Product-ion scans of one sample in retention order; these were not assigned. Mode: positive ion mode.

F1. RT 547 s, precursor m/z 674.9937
1) 81.0304 13.7
2) 137.0569 8.5
3) 169.0023 8.2
4) 177.0849 7.5
5) 230.9378 7.5
6) 239.0949 14.7
7) 264.2027 8.5
8) 266.9569 9.2
9) 282.2775 7.2
10) 285.9313 9.9
11) 294.2089 8.5
12) 316.9820 13.0
13) 342.7819 11.9
14) 343.0919 6.8
15) 398.2932 10.9
16) 475.4210 10.6
17) 536.8059 7.5
18) 567.2630 7.2
19) 615.5928 8.5
20) 656.4474 10.2
21) 673.4073 11.9
22) 674.9965 100.0

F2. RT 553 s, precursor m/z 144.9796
1) 121.9641 100.0
2) 122.9676 4.0
3) 124.0570 6.5
4) 131.9606 12.3
5) 144.9827 27.6

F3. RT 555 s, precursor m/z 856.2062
1) 157.1147 39.8
2) 209.1285 31.8
3) 223.0664 45.4
4) 276.1489 37.5
5) 285.0070 38.6
6) 294.0384 28.4
7) 297.0744 30.7
8) 356.0627 59.1
9) 357.0670 39.8
10) 371.0972 27.3
11) 429.0670 39.8
12) 445.1189 27.3
13) 447.1059 60.2
14) 517.3629 38.6
15) 657.7123 31.8
16) 770.0457 31.8
17) 802.8951 56.8
18) 803.2181 29.5
19) 803.2571 39.8
20) 818.2151 35.2
21) 822.2053 29.5
22) 856.2108 100.0

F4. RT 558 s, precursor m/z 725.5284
1) 88.0453 7.6
2) 90.9726 9.4
3) 101.0601 9.1
4) 117.0952 8.5
5) 190.9074 13.2
6) 249.1807 8.2
7) 265.1490 11.1
8) 273.2123 11.7
9) 277.1160 9.1
10) 338.9762 7.9
11) 352.9727 7.9
12) 366.2739 9.9
13) 371.0320 8.8
14) 474.7968 8.5
15) 562.9542 10.2
16) 663.4534 11.7
17) 685.4310 13.2
18) 686.4456 12.0
19) 688.4658 9.1
20) 722.9725 8.5
21) 723.4760 19.0
22) 725.5302 100.0

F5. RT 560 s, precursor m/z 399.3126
1) 101.0963 10.1
2) 115.9628 10.1
3) 149.9877 8.7
4) 150.9571 9.8
5) 181.0769 7.4
6) 217.1019 5.2
7) 229.9162 5.5
8) 232.9646 5.2
9) 250.9754 6.3
10) 267.1164 4.9
11) 273.1334 5.5
12) 310.8323 9.0
13) 354.3060 6.3
14) 368.0029 6.8
15) 369.0044 5.5
16) 373.9706 4.6
17) 374.8168 4.4
18) 375.9698 10.6
19) 387.0026 9.3
20) 399.3096 100.0

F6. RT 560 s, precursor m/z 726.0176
1) 175.1335 9.8
2) 192.1104 13.5
3) 195.0620 11.9
4) 197.0744 14.5
5) 213.0289 12.4
6) 227.2421 17.1
7) 230.0963 12.9
8) 241.2497 10.4
9) 258.8875 10.4
10) 262.1522 12.4
11) 270.1369 10.4
12) 291.2291 15.0
13) 322.1962 9.8
14) 335.2208 12.9
15) 343.3048 15.5
16) 344.7567 11.4
17) 385.1400 11.4
18) 396.9112 12.9
19) 618.3285 15.5
20) 664.4495 17.6
21) 722.5302 10.9
22) 726.0229 100.0

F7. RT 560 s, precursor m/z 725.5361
1) 81.0334 38.1
2) 117.0901 100.0
3) 133.0843 39.7
4) 159.0983 36.5
5) 190.9031 66.7
6) 209.1083 50.8
7) 258.8841 34.9
8) 338.1003 34.9
9) 342.8863 76.2
10) 385.2899 34.9
11) 478.7907 36.5
12) 507.3284 65.1
13) 534.8684 42.8
14) 582.0790 39.7
15) 685.4417 49.2
16) 696.6865 36.5
17) 706.0705 42.8
18) 710.5169 36.5
19) 723.0476 55.5
20) 723.2790 46.0
21) 723.5109 84.1
22) 723.5592 58.7

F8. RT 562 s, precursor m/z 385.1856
1) 113.0570 19.3
2) 120.0668 36.1
3) 121.0629 28.9
4) 237.1083 19.3
5) 265.1274 22.9
6) 308.1206 19.3
7) 321.3218 24.1
8) 349.2354 22.9
9) 367.9935 20.5
10) 383.2772 100.0
11) 383.3250 30.1

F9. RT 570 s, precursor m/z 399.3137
1) 76.9346 8.9
2) 82.9404 5.4
3) 133.9690 5.9
4) 134.0700 8.9
5) 149.9830 5.4
6) 160.9967 7.6
7) 190.8997 6.2
8) 208.9112 6.2
9) 214.1199 7.0
10) 251.0382 5.7
11) 260.1194 5.4
12) 266.1449 4.9
13) 308.9079 4.6
14) 336.3080 8.4
15) 341.1632 5.4
16) 341.2134 6.8
17) 343.2273 6.5
18) 353.6800 5.4
19) 379.2773 7.0
20) 397.2954 10.8
21) 399.3099 100.0

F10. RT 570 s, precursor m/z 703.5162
1) 99.1179 15.0
2) 115.0755 8.9
3) 169.2007 8.5
4) 170.1989 8.2
5) 173.0814 16.0
6) 178.9002 8.2
7) 184.8899 8.2
8) 190.9037 7.5
9) 278.2861 8.2
10) 281.1606 8.9
11) 287.1331 14.0
12) 291.2137 8.9
13) 302.8281 9.6
14) 367.0108 8.5
15) 439.3939 8.2
16) 511.2116 8.5
17) 536.2182 8.5
18) 648.4189 7.8
19) 690.4754 8.9
20) 699.4682 10.2
21) 701.0344 9.9
22) 703.5175 100.0

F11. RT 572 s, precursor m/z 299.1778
1) 95.0840 5.9
2) 110.0926 8.0
3) 132.9855 6.8
4) 134.0451 8.3
5) 139.1218 7.1
6) 160.0437 6.8
7) 163.1122 8.3
8) 185.0408 7.7
9) 253.1752 7.4
10) 253.1955 8.3
11) 281.1896 8.6
12) 283.1778 7.4
13) 297.1155 24.1
14) 297.2339 14.5
15) 299.1813 100.0

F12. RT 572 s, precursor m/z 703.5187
1) 124.0934 8.9
2) 133.0995 9.8
3) 137.0583 8.6
4) 177.1685 9.5
5) 190.8992 14.3
6) 203.0550 11.7
7) 219.2122 9.5
8) 265.1398 7.3
9) 270.8601 8.9
10) 299.2968 7.9
11) 324.9875 10.2
12) 350.2654 7.3
13) 368.7725 12.1
14) 431.3318 8.3
15) 435.1112 8.6
16) 539.2390 7.6
17) 558.9904 7.0
18) 605.5490 10.5
19) 647.4365 8.3
20) 701.0256 8.3
21) 701.4252 11.4
22) 703.5165 100.0

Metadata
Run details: a blank or control run
